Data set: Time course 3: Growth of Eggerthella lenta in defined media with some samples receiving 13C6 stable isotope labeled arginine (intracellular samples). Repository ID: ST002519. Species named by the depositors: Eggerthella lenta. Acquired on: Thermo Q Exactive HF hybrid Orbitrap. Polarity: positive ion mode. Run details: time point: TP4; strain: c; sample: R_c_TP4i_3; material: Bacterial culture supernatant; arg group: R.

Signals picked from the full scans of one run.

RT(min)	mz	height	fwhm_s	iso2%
2.24	209.184	6.1e4	49	-
2.24	78.042	6.0e4	92	-
2.24	97.965	5.9e4	2	-
2.24	219.048	5.2e4	37	-
2.24	159.027	4.9e4	32	-
2.24	99.055	4.9e4	67	-
2.24	183.962	4.4e4	10	-
2.24	99.092	4.2e4	85	-
2.24	213.976	4.1e4	6	-
2.24	246.243	4.0e4	7	-
2.24	171.113	4.0e4	7	-
2.24	343.212	3.9e4	7	-
2.25	214.145	2.9e5	5	-
2.25	182.976	2.3e5	22	-
2.25	196.159	2.1e5	20	-
2.25	316.321	2.0e5	3	-
2.25	214.972	1.3e5	5	-
2.25	303.904	1.0e5	32	-
2.25	112.112	9.1e4	103	-
2.25	124.076	8.0e4	7	-
2.25	117.960	5.5e4	30	-
2.25	407.824	5.4e4	26	-
2.25	233.122	5.4e4	8	-
2.25	136.076	5.2e4	19	-
2.25	177.980	5.0e4	19	-
2.25	337.121	4.7e4	9	-
2.25	111.055	4.3e4	8	-
2.25	183.683	3.7e4	3	-
2.26	182.977	2.0e5	28	-
2.26	214.054	8.1e4	4	-
2.26	196.222	6.9e4	26	-
2.26	183.032	5.9e4	9	-
2.26	154.123	4.9e4	8	-
2.26	161.974	3.8e4	7	-
2.26	438.379	3.7e4	7	-
2.28	99.014	4.6e4	3	-
2.29	196.179	2.0e5	21	-
2.29	136.022	6.7e4	57	-
2.29	103.131	5.3e4	3	-
2.29	140.967	5.2e4	9	-
2.29	90.507	4.4e4	12	-
2.29	355.933	3.7e4	9	-
2.32	141.953	2.2e5	16	-
2.32	430.389	1.6e5	3	-
2.32	299.306	1.0e5	10	-
2.32	464.723	6.4e4	5	-
2.32	97.965	4.8e4	4	-
2.32	109.022	3.9e4	5	-
2.33	332.316	6.0e5	5	-
2.33	214.109	3.7e5	10	-
2.33	196.188	8.1e4	24	-
2.33	183.001	7.5e4	37	-
2.33	144.993	4.8e4	12	-
2.33	432.823	4.6e4	13	-
2.34	197.167	1.1e5	4	-
2.34	99.014	7.0e4	3	-
2.34	110.060	5.0e4	4	-
2.34	181.015	4.3e4	7	-
2.34	89.079	3.9e4	6	-
2.35	288.290	5.8e5	18	-
2.35	353.911	2.1e5	5	-
2.35	312.884	1.1e5	5	-
2.35	197.168	1.0e5	11	-
2.35	196.206	6.8e4	7	-
2.35	121.065	4.0e4	3	-
2.37	313.321	2.1e5	4	-
2.37	182.970	6.7e4	20	-
2.37	358.368	6.3e4	3	-
2.37	228.008	5.8e4	45	-
2.37	113.035	5.0e4	4	-
2.37	194.118	4.6e4	12	-
2.37	213.975	4.2e4	12	-
2.37	275.277	3.8e4	8	-
2.38	214.070	2.7e5	6	-
2.38	158.024	1.0e5	5	-
2.38	144.976	1.0e5	18	-
2.38	214.119	9.8e4	23	-
2.38	215.035	5.1e4	16	-
2.38	343.212	4.0e4	4	-
2.38	153.139	3.8e4	10	-
2.39	208.170	7.0e4	37	-
2.39	103.131	4.0e4	13	-
2.40	402.358	4.2e5	4	-
2.40	316.212	2.1e5	5	-
2.40	182.191	1.7e5	11	-
2.40	99.014	5.9e4	5	-
2.40	133.927	5.8e4	48	-
2.40	87.004	5.4e4	22	-
2.40	190.090	5.1e4	34	-
2.40	309.895	4.3e4	7	-
2.40	161.973	3.9e4	5	-
2.42	138.092	3.3e5	16	-
2.42	403.361	8.9e4	4	-
2.42	117.074	7.3e4	10	-
2.42	214.122	6.7e4	4	-
2.42	140.967	6.1e4	4	-
2.42	217.098	5.5e4	17	-
2.42	90.507	3.9e4	5	-
2.43	198.177	2.9e5	12	-
2.43	214.060	8.3e4	5	-
2.43	181.170	5.5e4	9	-
2.43	146.987	4.7e4	33	-
2.43	214.049	4.3e4	3	-
2.43	146.097	3.9e4	18	-
2.44	155.154	1.4e5	7	-
2.44	99.969	7.4e4	4	-
2.44	125.090	5.8e4	14	-
2.44	198.160	5.1e4	28	-
2.44	179.064	4.2e4	27	-
2.44	438.379	3.8e4	14	-
2.45	330.337	3.6e5	4	-
2.45	214.033	3.1e5	18	-
2.45	214.972	1.5e5	5	-
2.45	213.213	1.3e5	6	-
2.45	97.971	1.2e5	4	-
2.45	215.105	1.1e5	11	-
2.45	99.948	5.7e4	23	-
2.45	394.353	4.1e4	25	-
2.45	196.145	3.9e4	7	-
2.45	154.123	3.8e4	11	-
2.45	165.114	3.8e4	9	-
2.45	241.228	3.7e4	10	-
2.46	270.316	1.5e5	4	-
2.46	198.196	9.1e4	12	-
2.46	196.183	8.9e4	6	-
2.46	74.085	8.9e4	14	-
2.46	182.998	7.8e4	3	-
2.46	181.134	5.0e4	40	-
2.46	223.054	4.7e4	14	-
2.46	214.054	4.6e4	4	-
2.46	168.920	4.1e4	16	-
2.46	314.014	3.7e4	10	-
2.46	128.963	3.6e4	6	-
2.47	214.115	1.3e5	5	-
2.47	99.014	7.8e4	14	-
2.47	184.206	7.8e4	7	-
2.48	272.295	5.9e5	4	-
2.48	285.290	2.3e5	6	-
2.48	98.071	1.1e5	26	-
2.48	140.967	5.7e4	5	-
2.48	434.822	5.5e4	22	-
2.48	139.992	4.2e4	12	-
2.48	119.975	3.7e4	15	-
2.51	214.204	3.7e4	11	-
2.52	316.321	3.2e5	5	-
2.52	214.067	1.6e5	6	-
2.52	271.275	1.6e5	13	-
2.52	214.116	1.3e5	34	-
2.52	214.212	5.3e4	9	-
2.53	197.168	9.9e4	6	-
2.53	237.232	4.8e4	14	-
2.53	337.121	4.7e4	10	-
2.53	184.540	4.5e4	7	-
2.54	214.071	2.9e5	12	-
2.54	144.989	1.0e5	22	-
2.54	246.243	8.2e4	13	-
2.54	231.130	6.3e4	10	-
2.54	141.102	5.9e4	57	-
2.54	99.969	5.9e4	7	-
2.54	212.165	5.4e4	24	-
2.54	105.070	5.3e4	52	-
2.54	404.816	4.8e4	10	-
2.54	104.959	4.0e4	10	-
2.54	313.144	3.9e4	6	-
2.54	119.071	3.7e4	19	-
2.56	217.098	6.9e4	12	-
2.56	183.031	5.5e4	18	-
2.56	200.074	4.6e4	9	-
2.57	302.305	6.7e4	7	-
2.58	206.067	4.2e4	10	-
2.60	228.268	5.0e4	7	-
2.60	140.967	4.6e4	6	-
2.60	212.212	4.5e4	11	-
2.61	272.295	4.3e5	5	-
2.61	214.030	2.4e5	7	-
2.61	215.105	1.0e5	12	-
2.61	184.989	9.0e4	14	-
2.61	141.990	7.4e4	26	-
2.61	144.977	7.1e4	6	-
2.61	196.219	6.1e4	7	-
2.61	214.126	5.2e4	10	-
2.61	237.232	5.0e4	5	-
2.61	432.823	4.3e4	5	-
2.61	196.161	2.5e5	10	-
2.61	182.978	1.9e5	5	-
2.61	183.985	1.6e5	5	-
2.61	196.156	1.1e5	5	-
2.61	385.379	8.2e4	5	-
2.61	214.051	5.6e4	6	-
2.61	158.035	5.0e4	7	-
2.61	355.877	4.6e4	31	-
2.61	146.097	4.3e4	8	-
2.61	176.144	4.2e4	12	-
2.61	371.316	3.7e4	4	-
2.63	77.039	5.9e5	24	-
2.63	301.285	3.5e5	14	-
2.63	141.953	2.0e5	18	-
2.63	166.098	1.6e5	177	-
2.63	159.027	5.3e4	31	-
2.63	117.074	4.9e4	11	-
2.63	97.965	4.7e4	6	-
2.63	214.033	2.7e5	9	-
2.63	214.152	9.0e4	4	-
2.63	74.085	7.0e4	20	-
2.63	80.050	3.9e4	9	-
2.64	348.311	6.0e4	5	-
2.65	196.180	2.2e5	44	-
2.65	196.221	7.1e4	5	-
2.66	183.032	5.3e4	5	-
2.66	196.122	3.9e4	6	-
2.66	193.106	3.7e4	10	-
2.67	214.978	6.0e4	5	-
2.67	213.207	6.0e4	3	-
2.67	182.939	5.9e4	13	-
2.67	217.098	4.9e4	8	-
2.67	179.064	4.2e4	3	-
2.68	99.013	5.5e4	4	-
2.68	152.107	3.9e4	9	-
2.68	101.071	3.7e4	5	-
2.69	241.228	4.1e4	6	-
2.70	214.042	4.2e4	6	-
2.71	438.835	1.0e5	5	-
2.71	196.153	7.4e4	22	-
2.71	196.219	6.2e4	6	-
2.71	183.029	5.9e4	3	-
2.72	141.953	1.5e5	3	-
2.73	206.067	4.2e4	8	-
2.73	215.035	4.0e4	10	-
2.74	92.037	4.9e5	20	-
2.75	357.348	2.3e5	5	-
2.75	140.967	4.9e4	5	-
2.75	109.022	4.2e4	12	-
2.76	198.177	2.3e5	4	-
2.76	141.954	1.9e5	29	-
2.76	182.191	1.5e5	9	-
2.76	200.237	1.1e5	10	-
2.76	98.014	5.1e4	8	-
2.76	178.035	4.4e4	8	-
2.76	214.133	4.1e4	5	-
2.77	61.040	3.7e5	156	-
2.77	214.067	1.5e5	6	-
2.77	196.188	6.9e4	32	-
2.77	272.186	6.7e4	7	-
2.77	99.969	6.3e4	7	-
2.77	183.001	6.0e4	12	-
2.77	309.895	4.3e4	21	-
2.77	97.973	4.2e4	3	-
2.77	178.990	3.9e4	12	-
2.78	77.039	5.8e5	9	-
2.78	214.145	2.5e5	4	-
2.78	141.952	2.2e5	29	-
2.78	183.985	1.2e5	8	-
2.78	144.976	8.5e4	42	-
2.78	214.060	8.2e4	20	-
2.78	77.999	4.3e4	17	-
2.78	154.123	4.1e4	12	-
2.79	74.099	1.5e5	3	-
2.79	215.105	1.0e5	4	-
2.79	198.196	8.5e4	5	-
2.79	194.118	5.9e4	50	-
2.79	234.115	5.9e4	69	-
2.79	218.091	4.5e4	11	-
2.79	100.039	3.6e4	4	-
2.80	196.144	4.9e4	16	-
2.80	214.148	3.0e5	8	-
2.80	197.169	8.6e4	10	-
2.80	74.108	7.9e4	9	-
2.80	196.221	7.8e4	9	-
2.80	196.184	7.4e4	19	-
2.80	140.967	6.9e4	5	-
2.80	355.877	5.3e4	6	-
2.80	231.103	4.6e4	4	-
2.81	198.177	2.9e5	5	-
2.81	214.126	8.1e4	5	-
2.81	99.014	7.6e4	8	-
2.81	217.098	6.0e4	6	-
2.81	214.049	5.4e4	16	-
2.81	198.237	3.7e4	12	-
2.82	213.207	7.5e4	8	-
2.82	182.998	7.2e4	24	-
2.82	196.121	7.1e4	10	-
2.82	214.058	7.0e4	12	-
2.82	394.352	4.7e4	10	-
2.83	299.306	3.9e5	5	-
2.83	146.118	7.6e4	5	-
2.83	105.070	5.2e4	17	-
2.83	221.994	4.3e4	27	-
2.84	214.030	2.5e5	3	-
2.84	141.989	7.5e4	19	-
2.84	230.248	7.2e4	5	-
2.85	73.076	3.8e5	78	-
2.85	214.071	3.0e5	31	-
2.85	214.129	6.7e4	8	-
2.85	141.991	5.7e4	15	-
2.86	103.087	1.7e5	94	-
2.86	214.972	1.3e5	3	-
2.86	213.213	1.3e5	9	-
2.86	96.961	1.2e5	53	-
2.86	223.054	6.0e4	61	-
2.86	340.260	5.6e4	11	-
2.86	87.004	5.5e4	21	-
2.86	167.090	5.4e4	37	-
2.86	196.944	4.1e4	5	-
2.87	182.970	5.6e4	32	-
2.87	99.013	4.6e4	6	-
2.87	89.079	4.2e4	77	-
2.87	156.138	4.2e4	20	-
2.88	198.177	2.5e5	8	-
2.88	136.112	9.4e4	8	-
2.88	99.969	5.7e4	6	-
2.88	182.941	5.5e4	13	-
2.88	460.270	5.3e4	80	-
2.88	304.902	3.9e4	28	-
2.89	214.034	2.7e5	5	-
2.89	74.085	6.7e4	13	-
2.90	158.024	9.4e4	5	-
2.90	214.054	6.7e4	20	-
2.92	343.212	3.8e4	6	-
2.93	196.161	1.8e5	9	-
2.93	197.169	7.2e4	4	-
2.93	198.196	6.9e4	5	-
2.93	233.122	5.7e4	21	-
2.93	464.723	4.7e4	20	-
2.94	214.112	2.2e5	8	-
2.94	218.212	1.4e5	14	-
2.94	214.124	7.5e4	9	-
2.94	246.243	5.8e4	14	-
2.95	196.159	2.4e5	176	-
2.95	182.976	1.8e5	41	-
2.95	209.946	6.1e4	36	-
2.95	140.967	5.3e4	10	-
2.95	99.013	4.8e4	6	-
2.95	106.050	4.2e4	6	-
2.96	73.076	3.3e5	3	-
2.96	214.067	1.7e5	17	-
2.96	183.031	6.6e4	30	-
2.96	196.149	5.1e4	5	-
2.96	97.965	4.3e4	7	-
2.96	320.884	4.2e4	5	-
2.96	180.138	4.0e4	7	-
2.97	148.112	9.5e4	147	-
2.97	181.170	5.0e4	6	-
2.97	213.975	4.9e4	8	-
2.97	183.002	4.6e4	9	-
2.97	206.067	3.9e4	8	-
2.97	268.139	3.6e4	7	-
2.98	214.977	8.7e4	11	-
2.98	184.540	4.2e4	20	-
2.98	214.205	4.1e4	12	-
2.98	77.999	3.9e4	15	-
2.99	99.969	4.4e4	5	-
2.99	195.994	4.1e4	5	-
2.99	154.967	3.7e4	7	-
3.00	271.275	4.1e5	7	-
3.00	99.014	6.8e4	6	-
3.00	258.886	4.3e4	16	-
3.02	74.094	1.4e5	6	-
3.04	139.999	9.4e4	9	-
3.04	146.118	4.6e4	4	-
3.04	214.048	4.5e4	9	-
3.05	114.091	4.7e5	221	-
3.05	197.168	9.5e4	7	-
3.05	214.210	3.7e4	4	-
3.06	183.033	3.6e4	7	-
3.07	214.031	2.8e5	11	-
3.07	196.121	6.9e4	10	-
3.08	214.151	1.6e5	8	-
3.08	300.199	1.3e5	6	-
3.08	214.137	6.0e4	7	-
3.08	599.391	4.2e4	7	-
3.08	331.917	3.7e4	40	-
3.09	198.177	2.7e5	13	-
3.09	138.085	6.0e4	6	-
3.10	74.094	1.3e5	12	-
3.11	183.985	1.0e5	3	-
3.11	99.014	6.6e4	6	-
3.12	198.196	7.1e4	5	-
3.12	93.074	5.1e4	23	-
3.12	177.980	4.9e4	11	-
3.12	215.151	3.8e4	17	-
3.12	118.123	9.0e4	8	-
3.12	144.977	6.2e4	5	-
3.12	110.522	5.3e4	8	-
3.13	214.058	6.9e4	11	-
3.13	80.050	3.6e4	40	-
3.14	272.186	9.2e4	5	-
3.14	140.967	5.4e4	11	-
3.14	404.301	4.5e4	13	-
3.14	154.123	4.4e4	38	-
3.14	438.379	4.3e4	27	-
3.15	214.035	3.0e5	4	-
3.15	214.060	9.5e4	12	-
3.15	182.939	5.6e4	19	-
3.15	196.145	5.1e4	5	-
3.15	434.822	4.3e4	50	-
3.15	203.125	3.9e4	14	-
3.17	176.074	1.3e5	27	-
3.17	99.969	5.3e4	18	-
3.17	154.098	3.7e4	12	-
3.18	198.195	8.0e4	4	-
